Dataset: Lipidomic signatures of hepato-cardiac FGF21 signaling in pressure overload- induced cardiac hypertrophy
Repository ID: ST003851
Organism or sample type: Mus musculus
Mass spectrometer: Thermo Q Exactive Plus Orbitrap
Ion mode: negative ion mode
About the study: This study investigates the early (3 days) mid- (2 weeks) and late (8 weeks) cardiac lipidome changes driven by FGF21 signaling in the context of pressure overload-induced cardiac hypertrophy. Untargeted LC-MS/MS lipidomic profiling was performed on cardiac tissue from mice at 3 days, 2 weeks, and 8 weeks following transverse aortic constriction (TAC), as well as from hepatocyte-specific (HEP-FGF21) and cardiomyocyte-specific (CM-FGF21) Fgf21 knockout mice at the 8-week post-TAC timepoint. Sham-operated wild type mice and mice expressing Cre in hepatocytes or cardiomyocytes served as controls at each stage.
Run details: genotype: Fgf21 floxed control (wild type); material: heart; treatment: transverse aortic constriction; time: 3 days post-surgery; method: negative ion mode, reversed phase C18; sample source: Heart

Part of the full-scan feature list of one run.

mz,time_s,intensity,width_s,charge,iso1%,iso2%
192.928,8,2.1e5,6,-,-,-
220.887,29,1.4e5,10,-,-,-
222.884,29,8.4e4,5,-,-,-
192.928,33,2.6e5,26,-,-,-
183.005,33,1.2e5,4,-,-,-
227.092,35,1.0e5,9,-,-,-
185.081,35,1.0e5,10,-,-,-
417.018,35,8.4e4,8,-,-,-
165.018,35,7.9e4,9,-,-,-
181.086,35,7.4e4,12,-,-,-
335.014,35,7.3e4,10,-,-,-
187.940,35,6.9e4,8,-,-,-
173.044,35,6.8e4,9,-,-,-
171.946,37,3.4e5,6,-,-,-
244.964,37,2.4e5,6,1,26,-
206.972,37,2.3e5,10,-,-,-
173.081,37,2.2e5,8,-,-,-
178.977,37,1.9e5,12,-,-,-
231.931,37,1.8e5,10,-,-,-
276.954,37,1.6e5,6,-,-,-
161.934,37,1.6e5,6,-,-,-
201.985,37,1.2e5,6,-,-,-
454.927,37,1.1e5,8,-,-,-
201.112,37,1.1e5,9,-,-,-
262.910,37,9.8e4,8,-,-,-
274.951,37,7.3e4,7,-,-,-
273.955,37,7.1e4,9,-,-,-
259.910,37,6.5e4,6,-,-,-
162.892,39,3.2e5,13,-,-,-
242.906,39,3.1e5,6,-,-,-
306.910,39,2.4e5,11,-,-,-
159.893,39,2.2e5,13,-,-,-
156.894,39,2.1e5,12,-,-,-
160.891,39,2.0e5,16,-,-,-
500.920,39,1.5e5,6,-,-,-
263.917,39,1.4e5,10,-,-,-
242.176,39,1.3e5,10,-,-,-
164.894,39,1.1e5,16,-,-,-
288.937,39,1.1e5,8,-,-,-
152.034,39,1.1e5,10,-,-,-
201.940,39,9.9e4,14,-,-,-
201.957,39,9.3e4,10,-,-,-
501.921,39,8.4e4,6,-,-,-
187.888,39,7.0e4,19,-,-,-
421.886,41,1.4e5,21,1,44,-
161.893,41,1.2e5,10,-,-,-
324.898,41,1.1e5,10,-,-,-
420.890,41,1.0e5,9,-,-,-
228.853,41,1.0e5,6,-,-,-
158.892,41,1.0e5,14,-,-,-
190.887,41,9.7e4,11,-,-,-
307.902,41,8.4e4,11,-,-,-
256.906,41,3.1e5,19,-,-,-
199.864,41,1.1e5,18,-,-,-
253.145,41,1.0e5,6,-,-,-
216.853,41,7.7e4,13,-,-,-
188.887,41,7.1e4,17,-,-,-
287.904,42,2.7e5,36,-,-,-
209.154,42,6.9e4,5,-,-,-
241.181,43,8.4e4,6,-,-,-
218.988,43,8.2e4,12,-,-,-
214.050,44,3.1e5,5,-,-,-
407.157,44,2.7e5,6,1,25,15
456.297,44,7.8e4,4,-,-,-
202.939,44,7.7e4,26,-,-,-
223.170,44,7.1e4,6,-,-,-
387.287,45,2.0e5,5,1,23,-
260.899,45,1.7e5,20,-,-,-
339.054,45,1.1e5,4,-,-,-
587.359,45,9.9e4,3,-,-,-
391.107,45,9.2e4,4,-,-,-
422.105,45,8.7e4,4,-,-,-
510.079,45,7.9e4,5,-,-,-
241.144,45,7.6e4,6,-,-,-
308.905,45,7.3e4,15,-,-,-
183.855,45,7.3e4,15,-,-,-
361.151,45,6.7e4,3,-,-,-
475.131,45,6.6e4,3,-,-,-
376.099,46,1.5e5,5,-,-,-
392.094,46,1.1e5,4,-,-,-
396.099,46,8.0e4,5,-,-,-
199.169,46,8.0e4,6,-,-,-
438.099,46,6.4e4,5,-,-,-
187.133,46,6.4e4,6,-,-,-
202.862,46,1.4e5,17,-,-,-
243.196,47,1.5e5,5,-,-,-
432.297,47,6.4e4,5,-,-,-
194.081,48,2.1e5,5,1,13,-
225.185,49,2.7e5,6,1,18,-
414.287,49,8.8e4,5,-,-,-
555.273,49,7.2e4,6,1,33,-
311.164,50,2.5e5,7,1,16,28
234.820,50,1.1e5,8,-,-,-
309.175,50,6.6e4,5,-,-,-
269.213,51,1.6e5,7,1,21,-
458.313,51,1.5e5,7,1,33,-
208.097,51,1.4e5,4,-,-,-
421.227,51,6.6e4,8,-,-,-
586.316,52,2.6e5,7,1,30,-
251.202,52,1.9e5,6,1,19,-
161.912,52,1.3e5,16,-,-,-
440.302,52,1.1e5,6,-,-,-
441.253,52,8.8e4,7,-,-,-
300.784,52,8.0e4,8,-,-,-
353.201,52,7.9e4,6,-,-,-
417.876,52,7.9e4,7,-,-,-
197.856,52,8.9e4,16,-,-,-
397.227,52,7.9e4,7,-,-,-
239.165,52,7.4e4,5,-,-,-
299.777,52,6.9e4,8,-,-,-
484.328,53,2.2e5,6,1,25,-
295.228,53,1.9e5,9,-,-,-
562.316,53,1.2e5,7,1,34,-
277.875,53,1.1e5,15,1,27,31
202.858,53,8.0e4,10,-,-,-
219.832,53,1.7e5,17,-,-,-
485.279,54,7.0e4,6,-,-,-
726.311,55,1.7e5,6,1,44,-
761.260,55,1.3e5,6,1,50,-
415.318,55,8.2e4,5,-,-,-
512.300,56,2.3e5,7,1,32,-
229.861,56,1.7e5,36,-,-,-
293.180,56,1.3e5,7,-,-,-
288.904,56,8.4e4,34,-,-,-
386.238,56,6.7e4,5,-,-,-
233.154,56,2.1e5,7,1,19,-
227.201,56,2.0e5,6,-,-,-
552.310,56,1.9e5,6,1,36,-
640.326,56,1.8e5,7,1,30,-
760.262,56,1.1e5,5,-,-,-
416.302,56,8.7e4,6,-,-,-
216.845,56,8.2e4,35,-,-,-
230.988,56,6.5e4,8,-,-,-
353.025,57,7.5e4,33,-,-,-
322.798,57,6.3e4,28,-,-,-
673.208,59,1.2e5,6,-,-,-
460.329,59,1.2e5,7,-,-,-
333.019,59,8.7e4,11,-,-,-
245.004,59,7.5e4,10,-,-,-
479.034,59,7.2e4,14,-,-,-
271.228,59,1.8e5,6,-,-,-
241.181,59,1.7e5,6,-,-,-
556.326,59,1.2e5,6,-,-,-
301.956,59,9.8e4,15,-,-,-
327.234,59,7.9e4,5,-,-,-
230.988,59,7.8e4,7,-,-,-
371.015,59,7.6e4,42,-,-,-
162.998,59,7.5e4,14,-,-,-
399.010,59,7.4e4,10,-,-,-
212.997,59,7.3e4,10,-,-,-
1043.612,59,7.1e4,5,-,-,-
413.026,59,6.3e4,10,-,-,-
442.318,60,2.4e5,6,1,27,-
170.986,60,1.5e5,17,-,-,-
305.023,60,7.5e4,7,-,-,-
650.283,61,1.0e5,5,1,43,-
528.310,61,6.7e4,7,-,-,-
303.008,61,6.2e4,13,-,-,-
614.347,62,3.5e5,8,1,39,-
422.328,62,3.3e5,7,1,27,-
340.204,62,1.9e5,8,-,-,-
713.260,62,1.8e5,8,-,-,-
678.310,62,1.4e5,8,1,57,-
267.197,62,7.3e4,5,-,-,-
504.310,62,2.7e5,8,1,29,-
332.827,62,1.8e5,20,-,-,-
712.262,62,1.1e5,8,-,-,-
319.228,62,1.1e5,6,-,-,-
1083.664,62,8.6e4,6,1,53,-
504.300,62,7.4e4,10,-,-,-
256.955,62,6.6e4,35,-,-,-
526.294,63,1.5e5,11,1,35,-
214.993,63,9.5e4,18,-,-,-
388.254,63,7.8e4,6,-,-,-
177.902,63,7.7e4,51,-,-,-
297.237,63,7.6e4,5,-,-,-
358.848,63,6.6e4,17,-,-,-
488.305,63,6.4e4,8,-,-,-
509.289,64,6.6e4,7,-,-,-
528.273,64,6.6e4,6,-,-,-
359.846,64,1.1e5,15,-,-,-
212.997,64,8.3e4,7,-,-,-
323.885,64,7.7e4,23,-,-,-
468.333,65,3.4e5,6,1,29,-
526.315,66,3.5e5,7,1,28,-
514.320,66,1.0e5,7,-,-,-
249.150,66,1.2e5,6,-,-,-
250.145,67,1.2e5,7,-,-,-
401.881,68,2.3e5,9,1,34,-
552.332,68,1.1e5,6,1,37,-
349.817,68,6.7e4,21,-,-,-
307.908,69,9.2e4,2,-,-,-
456.833,69,7.1e4,20,-,-,-
417.876,70,6.6e4,7,-,-,-
613.207,71,6.8e4,7,-,-,-
212.997,72,6.7e4,3,-,-,-
255.232,73,1.5e5,5,-,-,-
180.991,73,8.1e4,16,-,-,-
188.997,74,1.7e5,41,-,-,-
226.994,74,1.5e5,14,-,-,-
